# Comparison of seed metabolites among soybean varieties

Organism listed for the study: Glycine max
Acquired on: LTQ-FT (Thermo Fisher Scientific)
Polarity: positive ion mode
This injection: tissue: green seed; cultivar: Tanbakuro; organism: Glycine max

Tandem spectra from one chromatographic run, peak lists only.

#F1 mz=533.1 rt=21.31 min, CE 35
strong (>30%): 285.2
medium (5-30%): 286.2

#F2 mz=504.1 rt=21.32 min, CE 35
strong (>30%): 255.1
medium (5-30%): 256.1
weak (<5%): 257.2

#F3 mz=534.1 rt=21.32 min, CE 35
strong (>30%): 285.1
medium (5-30%): 286.1
weak (<5%): 287.2

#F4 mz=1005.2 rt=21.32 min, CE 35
strong (>30%): 503.1
weak (<5%): 725.8

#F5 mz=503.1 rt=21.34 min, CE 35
strong (>30%): 255.2
medium (5-30%): 256.1

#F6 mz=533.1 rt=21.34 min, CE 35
strong (>30%): 285.1
medium (5-30%): 286.2

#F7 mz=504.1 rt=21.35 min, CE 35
strong (>30%): 255.1
medium (5-30%): 256.1
weak (<5%): 257.2

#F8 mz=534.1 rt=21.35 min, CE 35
strong (>30%): 285.1
medium (5-30%): 286.1
weak (<5%): 287.1

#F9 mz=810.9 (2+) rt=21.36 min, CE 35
strong (>30%): 680.1 736.4 737.0
medium (5-30%): 665.9 666.6 722.6 737.6 788.7 1065.5 1164.6

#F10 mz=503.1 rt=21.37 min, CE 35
strong (>30%): 255.1
medium (5-30%): 256.2

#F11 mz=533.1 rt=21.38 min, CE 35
strong (>30%): 285.2
medium (5-30%): 286.2
weak (<5%): 387.3

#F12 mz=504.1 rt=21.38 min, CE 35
strong (>30%): 255.1
medium (5-30%): 256.2
weak (<5%): 257.2

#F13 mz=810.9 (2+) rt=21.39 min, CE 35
strong (>30%): 680.1 736.7
medium (5-30%): 666.1 681.1 722.6 737.6 787.9 788.6 1164.6 1165.6

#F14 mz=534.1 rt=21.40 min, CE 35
strong (>30%): 285.2
medium (5-30%): 286.2
weak (<5%): 287.1 387.2

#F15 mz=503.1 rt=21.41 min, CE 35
strong (>30%): 255.1
medium (5-30%): 256.1

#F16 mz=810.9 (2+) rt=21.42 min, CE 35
strong (>30%): 679.8 680.6 736.3 737.3 1164.5
medium (5-30%): 666.1 722.7 788.1 793.7 1165.6

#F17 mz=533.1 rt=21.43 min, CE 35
strong (>30%): 285.1
medium (5-30%): 286.2 387.3
weak (<5%): 516.3

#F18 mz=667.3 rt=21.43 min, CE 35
strong (>30%): 510.2 635.3 636.3
medium (5-30%): 337.2 452.4 478.2 496.1 511.3 617.2 631.2

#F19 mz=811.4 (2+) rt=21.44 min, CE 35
strong (>30%): 679.8 680.5 736.4 737.1
medium (5-30%): 666.1 722.6 788.1 1164.6 1165.6 1221.6

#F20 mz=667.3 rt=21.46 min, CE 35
strong (>30%): 510.2 635.2 636.3
medium (5-30%): 337.2 452.3 453.4 478.2 496.0 511.2 617.2

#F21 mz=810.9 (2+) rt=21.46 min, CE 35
strong (>30%): 680.1 736.4 737.1 1164.6
medium (5-30%): 666.2 722.7 787.9 788.5 1065.5 1221.7

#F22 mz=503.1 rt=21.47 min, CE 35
strong (>30%): 255.2
medium (5-30%): 256.2
weak (<5%): 311.3 323.2 325.2

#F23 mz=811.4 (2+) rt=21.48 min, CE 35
strong (>30%): 680.1 736.5 737.1
medium (5-30%): 666.1 681.1 722.6 788.2 793.4 1164.6 1165.6

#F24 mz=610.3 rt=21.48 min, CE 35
strong (>30%): 397.3 448.3
medium (5-30%): 195.2 365.2 368.2 398.3 436.3 449.3 577.4 578.3

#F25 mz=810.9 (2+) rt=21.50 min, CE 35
strong (>30%): 679.9 680.6 736.4 737.1
medium (5-30%): 666.1 722.7 788.1 1065.5 1164.6 1165.6

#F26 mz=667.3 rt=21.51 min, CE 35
strong (>30%): 510.2 635.3 636.3
medium (5-30%): 337.2 452.3 478.2 496.2 511.2 599.3 617.3

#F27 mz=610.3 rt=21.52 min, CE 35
strong (>30%): 397.2 448.2
medium (5-30%): 195.2 236.2 365.2 398.3 436.3 449.3 577.3 578.4

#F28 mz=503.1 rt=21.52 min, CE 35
strong (>30%): 255.1
medium (5-30%): 175.2 256.2 311.2 323.2 325.3
weak (<5%): 161.0 163.2 291.2 341.2

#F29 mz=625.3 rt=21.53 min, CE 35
strong (>30%): 413.2 607.3 608.4
medium (5-30%): 381.2 395.3 411.3 412.6 414.3 593.2 594.4

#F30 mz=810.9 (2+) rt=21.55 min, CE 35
strong (>30%): 679.8 680.4 736.6
medium (5-30%): 666.6 681.1 737.6 788.1 793.6 1164.6 1165.5

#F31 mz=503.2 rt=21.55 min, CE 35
strong (>30%): 255.1 323.2
medium (5-30%): 175.1 256.2 311.2 325.2 341.0
weak (<5%): 161.1 163.1 291.2

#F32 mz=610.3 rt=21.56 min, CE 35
strong (>30%): 397.2 448.3
medium (5-30%): 195.1 365.2 368.4 398.3 436.1 449.4 577.3 578.4

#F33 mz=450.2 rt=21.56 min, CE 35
strong (>30%): 321.2
medium (5-30%): 304.3 322.2
weak (<5%): 144.1 287.1 303.3 305.4 361.2 414.8 432.3

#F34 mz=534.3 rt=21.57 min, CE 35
strong (>30%): 285.1 387.3
medium (5-30%): 286.2 388.4 405.2
weak (<5%): 287.4 288.2 406.3 516.3 517.4

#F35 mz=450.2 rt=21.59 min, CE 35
strong (>30%): 321.2
medium (5-30%): 304.2 322.3
weak (<5%): 144.1 176.2 287.2 303.4 305.3 361.3 432.2

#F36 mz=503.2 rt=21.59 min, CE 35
strong (>30%): 255.1 323.2 325.2
medium (5-30%): 161.2 163.2 175.1 256.2 291.2 311.3 341.1

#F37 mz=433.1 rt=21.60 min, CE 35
strong (>30%): 271.2
medium (5-30%): 272.2

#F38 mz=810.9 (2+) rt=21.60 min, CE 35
strong (>30%): 680.1 736.6
medium (5-30%): 666.1 681.1 722.7 737.6 788.1 793.8 1164.6 1165.6

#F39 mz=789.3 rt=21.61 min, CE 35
strong (>30%): 433.1
medium (5-30%): 303.2 321.1 338.9 357.2 627.1 645.3 663.4
weak (<5%): 434.1 609.2

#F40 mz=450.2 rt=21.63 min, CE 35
strong (>30%): 321.2
medium (5-30%): 304.2 322.3
weak (<5%): 144.0 176.0 287.1 303.3 305.2 361.3 432.4

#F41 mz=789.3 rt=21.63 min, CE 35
strong (>30%): 433.1
medium (5-30%): 321.1 338.9 357.2 609.1 627.1 645.2 663.2
weak (<5%): 753.0 771.2

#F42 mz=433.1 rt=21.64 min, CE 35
strong (>30%): 271.1
medium (5-30%): 272.2

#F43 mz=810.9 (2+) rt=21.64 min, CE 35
strong (>30%): 679.8 680.6 736.4 737.1
medium (5-30%): 665.9 666.6 722.7 788.0 1164.6 1165.6

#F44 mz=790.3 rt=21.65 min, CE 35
strong (>30%): 433.1
medium (5-30%): 303.2 321.2 339.0 434.2 609.1 627.1 645.2 663.1 664.2

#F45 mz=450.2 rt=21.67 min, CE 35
strong (>30%): 321.3
medium (5-30%): 304.2 322.2
weak (<5%): 144.2 176.1 287.2 303.3 305.3 361.3 432.3

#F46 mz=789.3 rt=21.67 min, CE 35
strong (>30%): 433.1
medium (5-30%): 303.2 321.1 339.1 357.1 627.2 645.1 663.2
weak (<5%): 591.2 609.3

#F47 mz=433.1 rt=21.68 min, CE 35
strong (>30%): 271.1
medium (5-30%): 272.2

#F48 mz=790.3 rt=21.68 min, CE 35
strong (>30%): 433.1
medium (5-30%): 321.1 339.0 434.1 609.1 627.2 645.2 663.1 771.3
weak (<5%): 664.2

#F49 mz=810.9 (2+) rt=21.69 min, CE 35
strong (>30%): 680.1 736.7
medium (5-30%): 666.1 681.2 722.5 723.2 737.6 788.2 1164.5 1165.5

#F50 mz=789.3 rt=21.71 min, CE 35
strong (>30%): 433.2
medium (5-30%): 339.0 434.1 627.3 645.3 663.3
weak (<5%): 275.2 303.2 321.2 609.3

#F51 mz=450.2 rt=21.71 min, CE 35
strong (>30%): 321.2
medium (5-30%): 287.1 304.2 322.2
weak (<5%): 144.1 302.3 303.3 305.3 361.3 432.2

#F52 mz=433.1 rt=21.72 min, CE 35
strong (>30%): 271.1
medium (5-30%): 272.2

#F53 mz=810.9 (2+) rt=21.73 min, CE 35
strong (>30%): 666.2 680.1 736.4 737.1 788.2 1164.6
medium (5-30%): 681.1 722.4 723.2 1065.5

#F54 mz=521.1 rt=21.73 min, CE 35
strong (>30%): 273.1 315.1 485.1 503.1
medium (5-30%): 195.1 297.2 339.2 381.2 486.3 504.2

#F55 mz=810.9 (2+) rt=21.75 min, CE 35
strong (>30%): 680.1 736.6
medium (5-30%): 666.1 681.1 722.6 737.5 788.1 1065.5 1164.6 1165.6

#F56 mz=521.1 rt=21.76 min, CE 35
strong (>30%): 273.2 315.2 485.1 503.1
medium (5-30%): 195.1 297.1 339.3 381.1 383.1 504.1

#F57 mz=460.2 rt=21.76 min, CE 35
strong (>30%): 313.2
medium (5-30%): 314.2
weak (<5%): 442.2 443.2

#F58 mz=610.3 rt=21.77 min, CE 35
strong (>30%): 397.3 448.3
medium (5-30%): 195.1 236.2 365.2 368.3 398.3 436.3 449.3 577.4

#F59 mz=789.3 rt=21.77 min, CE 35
strong (>30%): 433.1
medium (5-30%): 270.8 303.1 556.6 627.2 645.2 663.1 705.0 771.3 772.4

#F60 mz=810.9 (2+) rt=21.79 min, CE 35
strong (>30%): 680.1 736.6
medium (5-30%): 666.1 681.0 722.7 737.7 788.0 788.6 1164.6 1165.6

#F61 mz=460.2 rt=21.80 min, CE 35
strong (>30%): 313.2
medium (5-30%): 314.2
weak (<5%): 325.0 442.3 443.3

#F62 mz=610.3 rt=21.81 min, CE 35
strong (>30%): 397.3 448.2
medium (5-30%): 195.2 365.3 368.2 398.4 436.1 449.3 577.4 578.4

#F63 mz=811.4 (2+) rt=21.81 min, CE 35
strong (>30%): 680.1 736.6
medium (5-30%): 665.9 666.6 680.9 722.7 737.6 788.1 1164.6 1165.6

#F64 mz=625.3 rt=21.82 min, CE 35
strong (>30%): 413.2 607.3 608.4
medium (5-30%): 381.1 395.3 411.2 414.3 593.3
weak (<5%): 606.7 609.5

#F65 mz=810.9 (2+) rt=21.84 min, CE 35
strong (>30%): 680.0 736.6
medium (5-30%): 666.6 681.0 722.6 737.5 787.9 788.7 1164.6 1165.6

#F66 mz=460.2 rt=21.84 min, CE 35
strong (>30%): 313.2
medium (5-30%): 314.2
weak (<5%): 371.3 442.2

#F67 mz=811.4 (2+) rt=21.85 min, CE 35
strong (>30%): 679.8 736.6
medium (5-30%): 666.7 680.5 722.7 737.6 788.2 793.4 1164.6 1165.6

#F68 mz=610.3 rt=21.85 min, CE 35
strong (>30%): 397.3 448.3
medium (5-30%): 195.1 236.2 365.3 368.1 398.4 436.2 449.3 577.3

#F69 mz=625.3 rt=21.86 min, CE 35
strong (>30%): 413.3 607.3 608.4
medium (5-30%): 195.1 381.4 395.4 414.3 593.3 594.4
weak (<5%): 411.2

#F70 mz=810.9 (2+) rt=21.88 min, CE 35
strong (>30%): 680.1 736.4 737.1 788.2 1164.5
medium (5-30%): 666.1 681.2 722.7 1066.6 1165.7

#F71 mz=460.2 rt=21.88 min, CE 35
strong (>30%): 313.2
medium (5-30%): 314.2
weak (<5%): 442.2

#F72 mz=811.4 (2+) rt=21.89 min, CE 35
strong (>30%): 679.8 680.5 736.4 737.1
medium (5-30%): 665.9 666.7 722.5 788.1 1164.6 1165.6

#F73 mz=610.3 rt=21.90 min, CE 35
strong (>30%): 397.2 448.3
medium (5-30%): 195.1 236.2 365.2 368.3 398.3 436.2 449.3 577.3

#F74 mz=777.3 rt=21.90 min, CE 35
strong (>30%): 420.9 645.2 745.7 749.9 750.7 751.9 757.1 760.8
medium (5-30%): 699.6 734.2

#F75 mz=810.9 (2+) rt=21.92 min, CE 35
strong (>30%): 679.9 680.6 736.4 737.1
medium (5-30%): 666.1 722.6 788.1 1164.6 1165.6 1221.6

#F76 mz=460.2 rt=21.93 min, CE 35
strong (>30%): 313.2
medium (5-30%): 314.2 442.3
weak (<5%): 331.1 443.2

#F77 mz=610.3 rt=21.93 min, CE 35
strong (>30%): 397.3 448.3
medium (5-30%): 195.1 365.3 368.3 398.3 436.4 449.3 577.4 578.4

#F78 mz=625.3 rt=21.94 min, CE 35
strong (>30%): 413.2 607.3 608.5
medium (5-30%): 381.2 395.4 411.3 412.5 414.3 593.2 594.4

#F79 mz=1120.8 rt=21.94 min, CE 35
strong (>30%): 665.4 666.5 1102.6
medium (5-30%): 779.5 892.7 893.5 1043.5 1044.5 1084.6 1101.3

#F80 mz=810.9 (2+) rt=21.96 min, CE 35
strong (>30%): 666.1 679.9 680.6 736.4 737.1 1164.6
medium (5-30%): 722.6 788.0 1165.6 1221.6

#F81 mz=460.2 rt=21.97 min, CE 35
strong (>30%): 313.2
medium (5-30%): 314.2 442.2
weak (<5%): 331.1 441.3 443.2

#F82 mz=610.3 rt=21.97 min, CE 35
strong (>30%): 397.3 448.3
medium (5-30%): 195.2 365.2 368.3 396.5 398.3 436.2 449.3 577.3

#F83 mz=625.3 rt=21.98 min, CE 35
strong (>30%): 413.2 607.3 608.3
medium (5-30%): 381.2 395.3 396.4 411.5 414.3 593.3 594.4

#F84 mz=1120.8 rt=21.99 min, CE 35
strong (>30%): 665.4 666.4 1044.6 1101.9 1102.7
medium (5-30%): 892.4 893.5 1043.7 1084.7 1103.5

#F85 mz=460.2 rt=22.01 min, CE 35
strong (>30%): 313.3
medium (5-30%): 314.3 442.2
weak (<5%): 193.1 322.1 331.1 443.3

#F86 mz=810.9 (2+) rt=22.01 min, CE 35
strong (>30%): 680.1 736.6
medium (5-30%): 666.1 680.9 722.4 737.6 787.8 1065.6 1164.6 1165.6

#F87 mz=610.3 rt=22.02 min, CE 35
strong (>30%): 397.3 448.2
medium (5-30%): 195.1 365.3 368.3 398.4 436.3 449.3 577.4 578.3

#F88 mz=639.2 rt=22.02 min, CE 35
strong (>30%): 207.1 620.9
medium (5-30%): 181.1 397.2 401.2 415.1 425.2 573.0 607.2 608.2

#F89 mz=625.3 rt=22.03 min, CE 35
strong (>30%): 413.3 607.3 608.3
medium (5-30%): 381.4 395.3 411.2 412.7 414.3 593.4 594.3

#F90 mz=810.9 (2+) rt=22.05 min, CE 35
strong (>30%): 679.9 680.6 736.7
medium (5-30%): 666.1 722.4 723.1 737.6 788.1 1164.5 1165.6

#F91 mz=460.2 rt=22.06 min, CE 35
strong (>30%): 313.2
medium (5-30%): 314.2 442.2
weak (<5%): 193.1 331.1 353.1 443.2

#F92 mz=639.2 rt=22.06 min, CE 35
strong (>30%): 207.2 621.0
medium (5-30%): 181.2 397.3 415.0 585.1 586.3 595.2 607.3 608.6

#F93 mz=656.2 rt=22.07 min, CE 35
strong (>30%): 207.0 415.1 427.5 608.5 609.5 620.9 638.3
medium (5-30%): 372.2 552.3 617.4

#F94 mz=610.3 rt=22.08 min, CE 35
strong (>30%): 397.3 448.3
medium (5-30%): 195.1 236.2 365.4 398.3 436.1 449.3 577.3 578.3

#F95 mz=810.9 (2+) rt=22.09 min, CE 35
strong (>30%): 680.1 736.6
medium (5-30%): 666.1 681.1 723.2 737.6 788.1 1164.6 1165.6 1221.6

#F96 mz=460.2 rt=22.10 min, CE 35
strong (>30%): 313.2
medium (5-30%): 314.2 442.1
weak (<5%): 193.2 331.1 353.1 443.4

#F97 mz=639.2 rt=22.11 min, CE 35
strong (>30%): 207.2 415.0 585.3 607.4
medium (5-30%): 397.2 427.3 586.1 608.3 620.7 621.3

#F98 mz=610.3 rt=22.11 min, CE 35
strong (>30%): 397.2 448.3
medium (5-30%): 195.1 365.3 368.2 398.3 436.2 449.3 577.3 578.4

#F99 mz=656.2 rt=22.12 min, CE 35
strong (>30%): 207.2 396.9 414.7 524.3 613.3 621.0 622.6 638.6 639.6
medium (5-30%): 601.0

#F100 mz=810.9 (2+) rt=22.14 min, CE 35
strong (>30%): 680.1 736.7
medium (5-30%): 666.1 681.1 723.1 737.6 788.2 1065.5 1164.5 1165.6
